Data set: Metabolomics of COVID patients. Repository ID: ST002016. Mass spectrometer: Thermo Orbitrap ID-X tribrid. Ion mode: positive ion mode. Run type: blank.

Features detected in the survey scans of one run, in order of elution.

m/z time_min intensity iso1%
121.9873 14.46 8.2e5 -
188.9185 14.46 4.1e5 -
162.9537 14.46 2.2e5 -
139.0755 14.46 1.6e5 -
118.9639 14.46 2.7e6 -
88.9687 14.46 2.6e6 -
131.9061 14.46 1.6e5 -
88.9912 14.47 1.1e6 -
175.9853 14.47 2.0e5 -
234.9218 14.47 1.6e5 -
103.0068 14.48 2.3e6 -
168.9804 14.48 2.0e6 3
123.9828 14.48 3.2e5 -
205.9879 14.48 9.3e5 -
90.9488 14.48 6.9e5 -
202.9321 14.48 6.3e5 -
117.9822 14.48 1.6e5 -
258.8919 14.48 1.6e5 -
134.9966 14.49 3.2e6 3
118.9639 14.49 2.4e6 -
216.9113 14.49 8.2e5 -
220.9426 14.49 1.7e5 -
181.9030 14.50 3.2e6 -
238.8844 14.50 1.5e6 5
270.9106 14.50 5.4e5 -
143.9505 14.50 4.4e5 -
272.9075 14.50 3.0e5 -
274.9063 14.50 2.3e5 -
123.0034 14.50 2.5e6 -
122.9750 14.50 1.9e6 -
104.9483 14.50 1.8e6 -
155.0295 14.50 1.8e6 -
242.8800 14.50 6.3e5 -
174.9757 14.50 4.6e5 -
234.9583 14.50 3.1e5 -
184.8851 14.50 2.8e5 -
167.9883 14.50 1.9e5 -
312.8605 14.50 1.9e5 -
160.9600 14.50 1.4e5 -
121.0174 14.50 1.4e5 -
